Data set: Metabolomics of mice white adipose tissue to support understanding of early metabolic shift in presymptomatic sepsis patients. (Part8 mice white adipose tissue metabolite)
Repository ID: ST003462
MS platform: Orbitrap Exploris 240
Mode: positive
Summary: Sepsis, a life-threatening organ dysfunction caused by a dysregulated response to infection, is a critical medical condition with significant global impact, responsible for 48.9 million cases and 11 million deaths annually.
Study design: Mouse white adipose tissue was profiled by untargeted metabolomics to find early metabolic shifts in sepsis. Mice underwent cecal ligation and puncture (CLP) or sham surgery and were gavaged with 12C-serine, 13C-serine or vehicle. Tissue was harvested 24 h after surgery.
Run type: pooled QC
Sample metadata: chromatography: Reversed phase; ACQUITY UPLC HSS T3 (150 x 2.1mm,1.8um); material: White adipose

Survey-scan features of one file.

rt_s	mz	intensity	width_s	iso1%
377	320.164	1.2e5	4	-
377	536.809	1.0e5	3	-
377	891.112	8.0e4	3	-
378	122.096	4.8e5	3	-
378	183.050	1.1e5	4	-
378	197.066	1.1e5	5	-
378	560.665	1.0e5	3	-
378	426.206	1.0e5	3	-
378	191.017	8.2e4	3	-
378	403.219	7.9e4	3	-
379	358.207	8.3e5	3	-
379	294.861	4.3e5	3	53
379	227.175	3.3e5	5	15
379	330.212	2.0e5	4	-
379	341.181	1.9e5	3	-
379	267.083	1.1e5	3	-
379	165.040	7.8e4	5	-
379	513.249	7.7e5	3	42
379	217.155	5.2e5	3	-
379	253.152	4.5e5	3	-
379	554.312	3.7e5	3	97
379	169.086	3.2e5	4	-
379	72.081	2.1e5	3	-
379	302.207	2.0e5	3	-
379	950.492	1.6e5	3	-
379	950.290	1.5e5	3	-
379	791.910	1.5e5	3	110
379	213.160	1.3e5	11	-
379	409.208	1.3e5	3	-
379	465.229	1.1e5	4	74
379	792.411	9.3e4	3	-
379	405.273	8.3e4	5	-
380	794.414	3.0e5	3	-
380	794.247	2.5e5	3	104
380	295.165	2.4e5	3	-
380	953.094	2.2e5	3	-
380	794.748	1.7e5	3	-
380	673.374	1.7e5	3	-
380	468.288	1.5e5	3	-
380	952.893	1.4e5	3	-
380	199.144	1.3e5	3	-
380	187.096	1.2e5	4	-
380	204.123	1.2e5	4	-
380	578.774	1.0e5	5	-
380	158.096	9.7e4	69	-
380	267.144	9.2e4	3	-
380	266.148	8.2e4	3	-
381	278.186	4.6e5	3	-
381	569.976	4.4e5	3	91
381	183.102	4.4e5	5	-
381	259.105	2.9e5	3	-
381	953.294	2.1e5	3	-
381	269.095	2.1e5	3	-
381	239.137	1.5e5	4	-
381	685.647	1.2e5	3	49
381	165.091	1.1e5	8	-
381	540.029	1.1e5	5	80
381	152.020	9.1e4	3	-
381	573.814	3.5e5	2	-
381	418.265	2.5e5	3	-
381	726.894	2.1e5	3	82
381	172.133	2.1e5	4	-
381	763.957	1.8e5	3	-
381	372.213	1.8e5	3	-
381	450.614	1.7e5	3	74
381	696.705	1.7e5	3	68
381	671.391	1.4e5	3	-
381	597.857	1.3e5	3	-
381	763.707	1.2e5	4	112
381	583.735	1.0e5	3	-
381	149.023	8.4e4	6	-
381	393.213	7.4e4	3	-
382	503.325	5.3e5	3	-
382	597.355	4.9e5	3	-
382	597.104	3.2e5	3	109
382	252.166	2.8e5	3	28
382	795.804	2.4e5	3	120
382	156.138	2.4e5	3	-
382	577.299	1.7e5	3	-
382	505.322	1.5e5	3	-
382	583.534	1.1e5	3	-
382	225.110	1.0e5	9	-
382	550.646	7.8e4	3	-
383	265.155	5.3e5	3	-
383	461.926	1.9e5	3	90
383	398.194	1.0e5	3	-
383	188.152	6.1e5	3	-
383	634.315	5.7e5	3	85
383	632.304	5.5e5	3	29
383	253.164	4.9e5	3	-
383	395.750	4.5e5	2	38
383	416.228	4.4e5	3	26
383	416.213	2.6e5	3	-
383	360.729	2.4e5	3	-
383	333.156	2.4e5	3	-
383	366.202	9.2e4	4	-
383	403.219	8.6e4	3	-
383	199.096	8.5e4	14	-
383	509.770	7.2e4	3	-
384	393.745	1.6e5	3	-
384	102.091	1.6e5	10	-
384	283.213	9.5e4	3	-
385	574.649	4.3e5	3	96
385	657.887	2.2e5	3	-
385	419.775	1.9e5	3	-
385	658.137	1.7e5	3	-
385	163.075	1.5e5	3	-
385	278.233	1.3e5	4	-
385	302.207	2.4e5	5	-
385	306.145	2.0e5	3	-
385	317.093	1.9e5	3	-
385	729.415	1.4e5	3	-
385	324.189	1.4e5	4	-
385	650.859	1.2e5	3	48
385	211.144	8.7e4	5	-
385	83.060	7.5e4	66	-
386	559.314	6.6e5	3	100
386	614.998	3.4e5	3	-
386	691.862	1.7e5	3	-
386	615.333	1.6e5	3	-
386	740.434	1.6e5	4	96
386	805.474	1.4e5	3	90
386	645.283	1.3e5	3	-
386	430.209	9.8e4	3	-
386	333.300	7.4e4	155	-
387	346.216	3.3e5	3	-
387	358.222	3.2e5	3	-
387	672.344	2.8e5	3	-
387	129.055	2.4e5	3	-
387	703.129	1.7e5	5	-
387	374.239	1.6e5	3	-
387	638.987	1.5e5	3	128
387	101.060	1.5e5	5	-
387	728.364	1.5e5	3	-
387	702.878	1.4e5	3	132
387	504.259	1.1e5	4	-
388	104.071	6.2e5	3	-
388	830.423	5.5e5	3	59
388	432.739	4.7e5	3	-
388	202.180	4.0e5	3	-
388	432.990	3.8e5	3	-
388	830.675	3.4e5	3	-
388	81.070	3.3e5	3	-
388	550.333	2.6e5	3	-
388	127.075	2.2e5	3	-
388	664.539	1.5e5	3	-
388	664.341	1.4e5	4	-
388	202.107	1.4e5	3	-
388	316.223	1.3e5	5	-
388	109.065	1.1e5	5	-
388	609.332	1.1e5	3	-
388	864.972	1.0e5	3	-
388	139.075	9.6e4	8	-
388	188.128	9.6e4	3	-
388	583.377	5.3e5	5	73
388	733.902	5.2e5	3	76
388	421.256	4.3e5	3	-
388	156.102	2.8e5	4	-
388	644.359	1.2e5	3	-
388	453.720	1.2e5	3	-
388	462.291	1.1e5	3	-
388	270.191	1.1e5	3	-
388	174.112	9.7e4	3	-
389	658.361	2.8e5	3	57
389	650.359	2.5e5	3	74
389	389.588	2.3e5	5	62
389	359.229	1.8e5	3	-
389	611.991	1.6e5	4	-
389	848.432	1.3e5	3	-
389	564.316	1.2e5	3	-
389	528.951	1.2e5	3	-
389	764.054	1.1e5	3	-
389	732.751	7.5e4	3	-
389	117.070	8.3e5	4	11
389	205.083	7.7e5	4	12
389	371.228	6.5e5	3	-
389	573.817	5.6e5	3	64
389	276.134	4.3e5	5	-
389	455.735	2.2e5	3	-
389	450.761	2.1e5	3	44
389	460.239	1.8e5	3	-
389	576.308	1.7e5	2	-
389	624.344	1.5e5	3	74
389	328.197	1.5e5	3	-
389	222.149	1.1e5	5	-
389	734.533	9.1e4	3	-
390	430.244	7.0e5	3	-
390	559.672	3.6e5	3	84
390	635.959	2.7e5	3	-
390	536.299	2.6e5	3	54
390	636.160	1.8e5	3	-
390	158.118	1.3e5	6	-
390	141.091	1.3e5	14	-
390	200.128	9.8e4	10	-
390	179.128	9.7e4	6	-
390	734.087	8.9e4	3	-
390	173.961	8.3e4	148	-
390	558.320	8.2e4	3	71
390	218.139	7.9e4	6	-
391	472.324	6.0e5	3	-
391	145.086	3.8e5	3	-
391	185.078	3.4e5	3	-
391	683.854	2.9e5	3	70
391	646.034	2.9e5	3	92
391	191.128	8.5e4	6	-
391	249.157	8.3e4	3	-
391	584.311	8.0e4	6	70
391	71.049	7.3e4	5	-
391	588.302	7.1e4	3	-
392	586.831	6.1e5	4	64
392	243.170	3.9e5	3	-
392	287.137	3.8e5	3	-
392	414.249	3.2e5	4	-
392	401.287	2.3e5	3	-
392	666.431	1.5e5	3	-
392	174.149	6.7e5	3	-
392	446.260	6.5e5	3	20
392	387.260	3.9e5	5	-
392	297.127	3.7e5	2	-
392	334.177	2.4e5	4	-
392	636.358	2.2e5	4	-
392	166.086	2.0e5	5	-
392	314.217	1.9e5	3	-
392	297.191	1.9e5	3	-
392	160.133	1.3e5	3	-
392	99.044	1.3e5	7	-
392	657.677	1.0e5	6	114
392	409.243	9.8e4	4	-
392	625.339	9.0e4	4	-
393	702.373	5.8e5	3	67
393	791.398	4.9e5	3	56
393	791.147	2.6e5	3	147
393	195.088	2.2e5	3	-
393	601.288	2.0e5	3	-
393	418.265	1.9e5	4	-
393	682.380	1.7e5	3	-
393	787.912	1.6e5	3	-
393	408.213	1.5e5	2	-
393	217.107	1.3e5	5	-
393	633.320	1.1e5	3	-
393	682.631	1.0e5	3	-
393	172.133	9.3e4	8	-
393	654.841	8.4e4	3	-
394	503.325	6.0e5	3	26
394	252.166	4.9e5	3	-
394	372.202	3.7e5	3	-
394	253.164	1.8e5	3	-
394	213.073	1.5e5	3	-
394	345.213	1.4e5	3	-
394	197.081	9.6e4	3	-
394	631.204	4.6e5	3	-
394	478.272	4.5e5	3	-
394	631.036	4.2e5	3	106
394	670.593	3.6e5	3	-
394	757.242	3.1e5	2	-
394	757.042	2.4e5	3	-
394	630.870	2.4e5	3	-
394	893.452	2.2e5	3	131
394	670.342	2.2e5	3	79
394	631.538	2.1e5	3	-
394	757.444	2.0e5	3	-
394	756.841	1.9e5	3	-
394	504.265	1.5e5	3	-
394	757.644	1.5e5	3	-
394	620.333	1.5e5	3	-
394	671.093	1.4e5	3	-
394	118.979	8.5e4	65	-
395	251.139	5.1e5	3	18
395	231.170	4.7e5	3	-
395	332.218	3.1e5	3	-
395	656.349	1.4e5	2	-
395	415.254	1.2e5	3	-
396	329.150	6.0e5	3	-
396	243.170	4.3e5	3	-
396	282.142	1.4e5	4	-
396	644.352	7.2e4	3	-
396	511.793	4.3e5	3	59
396	302.207	3.5e5	3	-
396	86.096	2.8e5	4	-
396	267.168	2.2e5	3	-
396	314.217	2.2e5	3	-
396	690.708	2.1e5	3	-
396	372.223	1.7e5	3	-
396	558.832	1.7e5	3	-
396	417.234	1.6e5	3	-
396	772.436	1.4e5	6	-
396	171.113	1.3e5	3	-
396	500.765	1.2e5	3	-
396	772.325	1.1e5	4	101
396	547.281	9.0e4	3	-
396	177.091	8.8e4	3	-
396	636.124	8.0e4	3	-
397	331.989	8.1e5	3	70
397	490.286	5.4e5	3	24
397	274.176	5.1e5	3	-
397	336.192	5.0e5	3	-
397	373.281	4.0e5	3	-
397	358.174	3.3e5	3	-
397	478.266	3.2e5	3	59
397	497.480	2.9e5	3	68
397	581.334	2.6e5	3	99
397	225.160	2.6e5	3	-
397	646.319	2.5e5	3	-
397	848.767	2.5e5	2	115
397	433.748	2.4e5	3	-
397	716.894	2.4e5	2	47
397	782.218	1.9e5	3	-
397	772.548	1.8e5	5	-
397	393.213	1.6e5	3	-
397	782.107	1.5e5	4	-
397	636.825	1.3e5	3	-
397	288.192	1.1e5	3	-
397	759.076	8.3e4	3	-
397	774.104	7.7e4	3	95
398	187.096	4.1e5	3	-
398	171.102	2.8e5	3	-
398	233.149	2.1e5	4	-
398	209.078	2.1e5	3	-
398	123.080	1.3e5	3	-
398	151.075	1.2e5	3	-
398	153.091	1.2e5	4	-
398	111.080	1.2e5	3	-
398	194.081	3.7e5	3	-
399	334.223	6.7e5	3	-
399	359.229	1.9e5	5	-
400	328.223	8.4e5	2	-
400	850.717	7.6e5	3	-
400	350.254	6.0e5	3	-
400	373.245	5.5e5	3	-
400	828.708	7.5e5	2	150
400	260.081	7.2e5	3	-
400	605.319	6.3e5	3	-
400	479.261	5.9e5	3	-
400	316.223	3.5e5	7	-
400	663.369	2.9e5	4	-
400	187.126	2.4e5	144	-
401	534.312	7.4e5	3	-
401	663.569	5.5e5	5	-
401	680.976	2.8e5	4	-
401	314.850	2.8e5	6	-
401	158.027	2.4e5	200	-
401	164.984	2.2e5	16	-
402	686.659	6.2e5	3	-
402	851.220	4.1e5	3	-
402	724.967	2.5e5	6	119
402	304.176	1.6e5	7	-
402	130.963	1.2e5	41	-
402	583.061	5.0e5	3	-
402	203.086	3.3e5	9	-
402	483.981	2.5e5	6	-
402	660.363	2.3e5	3	-
403	412.209	6.3e5	4	-
403	267.180	3.7e5	7	-
403	388.254	1.3e5	11	-
404	275.113	8.4e5	6	-
404	167.107	3.7e5	8	-
404	247.165	2.9e5	3	-
404	73.065	2.3e5	7	-
404	130.086	1.2e5	11	-
404	215.093	1.1e5	11	-
404	102.128	8.1e4	9	-
404	186.149	7.2e5	3	-
404	240.181	6.9e5	3	-
404	713.423	6.3e5	3	38
404	578.339	4.4e5	3	-
404	223.154	3.4e5	7	-
404	534.636	3.2e5	3	-
404	393.755	3.1e5	9	49
404	116.986	1.2e5	11	-
404	227.022	1.1e5	7	-
404	304.894	8.4e4	9	-
405	648.862	4.8e5	3	63
405	206.154	4.8e5	3	-
405	306.191	3.1e5	3	-
405	143.107	2.1e5	23	-
405	146.081	9.2e4	9	-
405	85.065	8.7e4	10	-
405	109.065	8.5e4	9	-
405	83.060	8.0e4	9	-
406	340.260	5.6e5	3	-
406	518.291	3.5e5	3	-
406	123.117	3.5e5	3	-
406	310.150	3.3e5	5	-
406	209.115	1.8e5	5	-
406	169.122	1.5e5	5	-
406	117.055	1.2e5	7	-
406	151.112	1.1e5	7	-
406	132.102	9.9e4	10	-
406	81.070	8.1e4	10	-
406	87.044	7.0e4	7	-
406	315.105	4.8e5	5	-
406	233.102	3.6e5	5	-
406	460.276	2.1e5	3	-
406	685.821	1.9e5	4	-
406	187.096	1.8e5	5	-
406	144.065	8.0e4	10	-
407	193.143	6.0e5	5	-
407	782.955	4.9e5	3	-
407	783.098	4.7e5	3	-
407	782.812	3.8e5	3	-
